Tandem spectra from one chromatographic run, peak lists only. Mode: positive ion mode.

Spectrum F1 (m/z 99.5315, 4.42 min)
tall: m/z 88.0224,97.0293
medium: m/z 79.0176,82.0238

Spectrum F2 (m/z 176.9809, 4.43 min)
tall: m/z 176.9806
medium: m/z 158.9716,159.9696
short: m/z 105.0344,134.9395,141.9554,157.9733,158.9991

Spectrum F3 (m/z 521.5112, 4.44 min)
tall: m/z 498.4985,507.4998
medium: m/z 150.9667,368.4513,500.4821,507.6116,507.9974,508.4793,516.4896,519.3040
short: m/z 133.0859,175.9836,284.8839,390.8438,431.9500,434.4949,458.8559,478.3005,502.3085,506.2479,517.5105,520.0075

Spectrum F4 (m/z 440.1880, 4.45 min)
tall: m/z 431.1740,440.1858
medium: m/z 135.1152,175.1496,189.1674,215.9195,222.1379,232.9917,235.8633,278.1969,298.8618,366.8739,390.1693,392.3557,392.8619,411.8292,420.8515,422.2582,430.8618,431.6890,432.8149,438.3342

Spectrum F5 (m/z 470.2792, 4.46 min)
tall: m/z 103.0763,470.2739
medium: m/z 117.0903,118.0499,147.1002,189.1144,191.1780,192.1320,268.8885,269.9248,310.1636,346.4259,353.3061,377.8580,382.8544,396.8195,412.3295,417.2378,430.2103,437.2637,447.8912,467.7861

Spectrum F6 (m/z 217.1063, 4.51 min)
tall: m/z 217.1045
medium: m/z 115.0068,131.0605
short: m/z 147.1861,158.2027,175.9711,188.9742,198.9599,199.9614,200.9467,207.0991

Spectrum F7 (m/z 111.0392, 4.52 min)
tall: m/z 88.0217,97.0273
medium: m/z 87.0077,92.9274,96.0074

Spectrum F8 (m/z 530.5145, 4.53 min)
tall: m/z 184.1207,257.0706,309.0173,324.2539,389.9447,418.4445,445.8130,447.4023,464.1393,480.4815,504.8898,507.4937,508.5156,519.0146,519.6749
medium: m/z 103.0800,117.1053,280.9265,349.1847,393.1160,506.4568,512.2702

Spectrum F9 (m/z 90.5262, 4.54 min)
tall: m/z 88.0218
medium: m/z 79.0195

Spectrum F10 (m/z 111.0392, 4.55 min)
tall: m/z 90.5265,99.5310
medium: m/z 88.0283,89.0288,98.5127,99.0098,107.5173
short: m/z 108.5358

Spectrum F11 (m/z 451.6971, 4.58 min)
tall: m/z 115.1042,117.0905,127.0574,133.0864,147.0987,153.0627,155.0826,157.9283,182.0786,184.1178,229.0830,230.1415,253.1601,275.1620,325.3203,354.8662,377.2128,385.1809,396.1845,430.5112,434.3239,437.2304

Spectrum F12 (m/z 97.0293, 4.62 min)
tall: m/z 79.0025,97.0277

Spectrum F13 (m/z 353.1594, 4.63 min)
tall: m/z 353.1621
medium: m/z 101.0574,127.0739,156.0737,159.0304,184.0947,193.0679,196.1009,233.8542,248.2012,249.1467,254.8757,263.1629,268.8650,272.8841,282.8777,290.8932,306.8898,313.3788,336.9004,339.8994,350.2207

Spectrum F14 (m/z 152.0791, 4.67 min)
tall: m/z 111.0511,129.0639,138.0231,141.0683,152.0814
medium: m/z 111.1111,115.9577,125.0065,134.0023,150.0010

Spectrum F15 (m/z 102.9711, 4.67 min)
tall: m/z 84.9587
medium: m/z 88.0228,97.0284

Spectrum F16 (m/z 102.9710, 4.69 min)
tall: m/z 84.9607,97.0270
medium: m/z 79.0160,88.0224,99.0256

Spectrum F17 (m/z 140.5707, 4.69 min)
tall: m/z 85.9630,103.9752,111.0539,117.0476,120.0548,120.9804,138.0206,138.0695
medium: m/z 129.0611

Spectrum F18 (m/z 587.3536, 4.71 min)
tall: m/z 587.3516
short: m/z 89.0618,95.0532,103.0737,103.0852,117.0960,139.0502,174.0939,239.1259,266.9557,275.1696,307.8297,370.1402,452.3572,452.8305,488.8121,507.5052,530.7594,548.7784,584.3397,584.8631,585.3414

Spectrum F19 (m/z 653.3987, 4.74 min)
tall: m/z 653.3903
medium: m/z 103.0736,195.7664,220.1691,275.0587
short: m/z 117.0908,133.0861,161.1178,276.8903,279.1880,337.3259,348.9097,395.1802,437.8641,489.3249,533.7779,546.8232,556.2987,577.7741,586.7606,634.2825,651.3918

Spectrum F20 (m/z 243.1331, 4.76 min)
tall: m/z 212.9185,230.9258
medium: m/z 172.9670,198.9071,205.9066,207.9866,213.1384,221.9268,232.9399,235.0843,240.9345

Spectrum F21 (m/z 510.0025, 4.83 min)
tall: m/z 507.4961,507.8176
medium: m/z 175.0952,323.8871,329.8839,337.9420,372.1467,383.8563,417.7821,436.9406,451.4911,456.0872,460.8084,471.8162,476.8246,498.4980,499.0022,502.1289,506.8059,507.2957,507.3226,507.9959

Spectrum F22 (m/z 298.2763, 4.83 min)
tall: m/z 270.9170,280.2630,281.2716
medium: m/z 193.0365,212.9167,215.0633,228.0924,236.9044,237.7861,248.9436,251.9041,254.9198,262.2769,263.2318,272.8824,275.8410,278.9238,279.1174,280.9115,281.7652,286.1994,288.9059

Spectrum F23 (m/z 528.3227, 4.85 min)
tall: m/z 528.3179
short: m/z 101.0610,103.0765,105.0901,117.0900,130.0847,147.1055,149.1060,246.9235,259.1703,283.1732,373.2074,418.4856,421.5078,439.8551,454.0063,474.2628,499.4825,507.4942,519.0220,525.3219,525.8240

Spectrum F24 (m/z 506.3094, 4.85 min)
tall: m/z 506.3074
medium: m/z 103.0759,503.3184
short: m/z 117.0887,133.0851,147.1027,203.0585,210.0970,224.1398,231.1337,238.7867,244.9754,265.1724,266.9361,338.8867,398.1371,424.7990,470.7947,487.1201,498.4945,503.8033,504.3167

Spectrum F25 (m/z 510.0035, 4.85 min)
tall: m/z 498.4956,506.8034,507.4965
medium: m/z 236.9549,243.1496,257.1461,394.1650,404.4954,413.8227,422.2698,434.7654,461.4779,470.9854,480.8536,491.7698,496.4003,499.0046,499.1461,507.3186,507.8080,508.0024,508.0656

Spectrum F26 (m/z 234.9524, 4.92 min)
tall: m/z 234.9516
medium: m/z 136.0103,181.9184,185.9410,187.0310,187.1921,192.9585,194.9497,197.9124,198.9273,198.9938,202.9456,213.1142,221.9458,230.0023
short: m/z 166.9287,177.0864,180.9304

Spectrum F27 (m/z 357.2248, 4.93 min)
tall: m/z 159.0791,341.2461
medium: m/z 83.9260,160.0871,183.1762,231.9109,251.9116,257.1015,262.9197,271.9216,289.8950,291.9647,298.8702,308.9120,322.1955,329.8839,335.3876,342.2527,344.3670,355.2867
short: m/z 200.2033,318.9132

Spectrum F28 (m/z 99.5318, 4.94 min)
tall: m/z 79.0183,88.0233,97.0296
medium: m/z 80.9943,82.0199,90.0063
short: m/z 88.0812

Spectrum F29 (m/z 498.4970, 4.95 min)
tall: m/z 498.4916
medium: m/z 103.0763,179.0714,179.1155,221.0683,233.9284,285.0486,307.8385,339.9814,377.4655,381.8617,399.8463,401.3418,402.8448,411.0222,417.2748,432.8126,433.0888,456.8343,477.3275,482.8224,488.8433

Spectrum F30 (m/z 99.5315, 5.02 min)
tall: m/z 88.0233,97.0284
medium: m/z 78.0035,79.0182,80.9926,87.0053,96.0069
short: m/z 91.0300

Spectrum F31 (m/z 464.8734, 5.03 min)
tall: m/z 103.0754,350.8723,368.8837,392.8354,446.8674,464.8680
medium: m/z 131.0889,175.1001,235.0685,239.1443,269.9243,272.8853,296.8521,299.9003,329.8886,332.8719,345.8643,369.3745,374.8299,386.8871,428.8452,438.7395

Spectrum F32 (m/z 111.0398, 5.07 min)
tall: m/z 79.0185,88.0226,97.0322
medium: m/z 81.0138,81.9407,87.0050,91.0281,99.0179,100.0322

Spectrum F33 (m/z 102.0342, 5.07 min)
tall: m/z 84.9596
medium: m/z 79.0178,88.0238,102.0332

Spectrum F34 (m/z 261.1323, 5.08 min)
tall: m/z 261.1326
medium: m/z 239.9363
short: m/z 175.9333,193.9446,200.0814,200.9435,213.9259,219.0498,221.9213,228.9241,230.9386,259.2843

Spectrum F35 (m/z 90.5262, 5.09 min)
tall: m/z 79.0191,80.0305,88.0249
medium: m/z 88.4544
short: m/z 88.8002

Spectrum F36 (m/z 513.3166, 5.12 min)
tall: m/z 513.3128
medium: m/z 182.0891,297.9797,330.3872,337.8335,368.8166,384.2230,397.0023,510.8238,511.3019
short: m/z 232.9228,254.8692,323.8484,333.2903,337.3227,380.8347,396.8512,421.8293,426.3068,491.0545,495.8189,511.2169

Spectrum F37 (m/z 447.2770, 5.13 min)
tall: m/z 447.2724
medium: m/z 103.0761,133.0850,205.1463,254.9160,262.9194,264.9330,271.9344,272.9163,280.9296,312.8409,361.3789,368.8805,375.8239,407.3290,420.8423,424.8372,427.5157,428.8417,434.2254,445.2635,445.3694

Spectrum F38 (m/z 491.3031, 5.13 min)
tall: m/z 491.3014
medium: m/z 489.2995
short: m/z 89.0593,117.0964,205.1449,208.9423,285.1698,372.8073,383.1938,397.3143,398.3048,403.7821,414.8384,415.1826,430.1240,432.1353,437.7512,442.8441,445.1269,451.1022,453.3878,466.3180

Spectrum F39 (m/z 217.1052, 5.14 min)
tall: m/z 217.1045
medium: m/z 155.9202,197.9819,200.9640
short: m/z 198.9841,211.0491,215.0911

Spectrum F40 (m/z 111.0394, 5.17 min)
tall: m/z 74.9330,79.0159,88.0220,98.0292,109.0401
medium: m/z 111.0387

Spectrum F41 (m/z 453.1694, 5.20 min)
tall: m/z 453.1675
short: m/z 113.0739,117.0877,147.1271,175.9293,293.8623,297.1873,305.1382,305.2548,321.0163,324.8357,347.3017,362.2144,375.3622,375.8754,379.8431,381.2900,410.3417,410.8347,420.3329,428.3170,438.2038

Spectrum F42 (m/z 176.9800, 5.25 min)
tall: m/z 176.9807
medium: m/z 140.9713,141.9628,155.9692,158.9613,167.9768
short: m/z 140.9556

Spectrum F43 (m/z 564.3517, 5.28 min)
tall: m/z 564.3480
short: m/z 103.0757,117.0923,131.1066,147.1065,209.1243,231.1438,314.8833,328.3083,335.3625,349.8978,361.3686,436.8443,450.8681,457.8323,550.3293,561.3366,561.8467,562.1650,562.3423,562.3713,562.8500

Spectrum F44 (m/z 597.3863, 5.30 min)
tall: m/z 103.0746,117.0894,595.3546
medium: m/z 87.0835,151.1190,184.0768,231.1422,245.1498,290.9037,362.1560,388.8614,441.7712,483.7945,548.9199,553.7200,565.7435,565.9093,577.7916,583.1899,589.3281,592.5712,595.8273

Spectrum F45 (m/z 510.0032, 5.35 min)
tall: m/z 147.1030,498.4940,507.4961
medium: m/z 117.0926,161.1169,218.1319,229.9231,270.9278,298.2108,303.2128,354.3637,368.4561,371.8672,403.1613,410.8462,433.8241,454.9406,466.8081,489.2798,499.0019,507.2748,507.8050

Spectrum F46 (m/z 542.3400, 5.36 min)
tall: m/z 542.3386
medium: m/z 202.1150,476.1100,507.9934
short: m/z 103.0752,117.0896,240.1616,284.8573,286.2444,311.8742,333.8631,342.3633,345.1927,345.8286,364.8047,372.1172,407.8802,432.3329,450.8150,480.5020,498.5716,527.3292

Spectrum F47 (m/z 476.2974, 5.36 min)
tall: m/z 476.2928
medium: m/z 117.0941,118.0953,161.1228,292.9075,351.8258,359.2444,379.8843,388.8914,401.8421,422.2117,433.8585,446.8449
short: m/z 172.9603,221.9184,283.2298,294.1749,368.8741,378.8322,414.8007,426.8246,447.2654

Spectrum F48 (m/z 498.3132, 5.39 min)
tall: m/z 103.0791,117.0902,132.1101,148.1011,157.0878,165.0977,177.1115,205.0371,250.9129,252.8708,317.2426,342.3521,370.8760,374.8018,394.7976,421.9047,444.8227,464.3305,465.4761,469.8976,474.9372,483.2926

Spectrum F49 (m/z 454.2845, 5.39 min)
tall: m/z 454.2820
medium: m/z 117.0902,134.0951,187.0391,191.9781,200.1007,223.1546,228.1334,290.8959,314.8388,315.3466,323.8711,338.8994,339.1913,365.1174,370.7920,387.3396,394.8403,395.2097,417.0022,435.3169,452.2780

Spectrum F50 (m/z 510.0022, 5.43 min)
tall: m/z 507.4957
medium: m/z 95.0000,133.0857,230.9279,237.1031,247.9375,300.8905,448.1437,498.4955,501.0058
short: m/z 240.1077,289.8857,324.2164,330.2885,339.9695,344.0378,433.2448,451.4897,464.3333,494.7838,504.4388,508.5016

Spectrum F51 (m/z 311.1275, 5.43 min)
tall: m/z 311.1272
medium: m/z 142.9402,147.1129,202.1670,222.8812,234.1052,280.8770,292.3663,299.9027,309.1536
short: m/z 160.9335,194.8760,249.0955,262.9318,276.9049,291.8823,292.0116,292.9042,308.8969

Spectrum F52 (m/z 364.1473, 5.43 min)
tall: m/z 190.9578,323.1249,341.1292,359.1386
medium: m/z 127.1545,158.9498,208.9681,212.9177,238.0458,278.8597,279.9144,293.0429,308.8525,316.1888,318.8732,319.2729,321.1930,329.1928,337.8420,342.1407,345.1184,360.1501

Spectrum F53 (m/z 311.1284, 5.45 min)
tall: m/z 311.1276
medium: m/z 204.9151,223.9006,258.9088,276.9059,293.2155,309.2046
short: m/z 84.9606,123.1203,142.9366,178.2180,200.1128,234.9305,265.1154,267.9604,276.8740,284.9020,290.9156,292.9259,309.3285

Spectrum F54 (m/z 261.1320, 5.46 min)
tall: m/z 261.1314
medium: m/z 241.1090,248.9440
short: m/z 176.9349,184.0968,214.8973,230.0900,254.0674,254.9639

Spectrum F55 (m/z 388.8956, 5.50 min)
tall: m/z 370.8760,388.8910
medium: m/z 136.9330,177.0441,177.0822,203.0784,222.0826,252.8652,255.0974,272.9029,273.8844,274.8864,286.9190,293.0194,298.8416,314.8352,316.8486,335.8522,350.8653,352.8625,379.8628,386.8982

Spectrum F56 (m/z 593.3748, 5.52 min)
tall: m/z 593.3681
medium: m/z 103.0751,590.8549
short: m/z 117.0887,117.1098,161.1211,187.0351,203.7817,213.1092,235.1508,281.8958,326.3599,327.1606,335.6984,344.3180,403.2096,417.2469,421.8270,527.7738,542.8123,569.3401,591.3890

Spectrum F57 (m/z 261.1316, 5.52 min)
tall: m/z 261.1293
medium: m/z 212.1224
short: m/z 93.0683,168.0758,201.1625,214.9549,222.0417,243.2145,243.9487,258.1479

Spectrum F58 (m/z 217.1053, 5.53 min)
tall: m/z 217.1042
medium: m/z 173.1109,180.9763,198.9572,204.0491,204.1057,204.9479
short: m/z 214.1701

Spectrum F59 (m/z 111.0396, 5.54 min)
tall: m/z 79.0188,88.0241
medium: m/z 92.9489,97.0313,99.0149,100.0323
short: m/z 89.0731,93.8757

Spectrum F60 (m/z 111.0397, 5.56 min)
tall: m/z 79.0183
medium: m/z 88.0222,91.0654,97.0272,100.0365,100.0719,109.0352

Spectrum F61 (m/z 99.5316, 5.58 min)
tall: m/z 88.0221,90.5251,97.0284,99.5306
medium: m/z 79.0140,97.5310
short: m/z 79.1202,94.1335

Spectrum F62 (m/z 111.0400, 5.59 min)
tall: m/z 87.0027,88.0225,91.0276,97.0325,99.0154,99.9886
medium: m/z 79.0652

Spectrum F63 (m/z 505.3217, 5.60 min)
tall: m/z 505.3159
medium: m/z 134.0873,147.1005,179.1259,257.1316,266.8782,369.8690,398.8474,470.7935,471.3482,503.3452,503.7913
short: m/z 187.1068,221.0720,314.8478,362.8373,381.3556,403.8546,438.4857,458.8941,469.2040,489.4803

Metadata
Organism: Homo sapiens
MS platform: maXis
This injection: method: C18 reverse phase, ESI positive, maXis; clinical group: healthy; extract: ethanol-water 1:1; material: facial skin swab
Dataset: Shiseido skin samples
Keywords: skin, beauty products
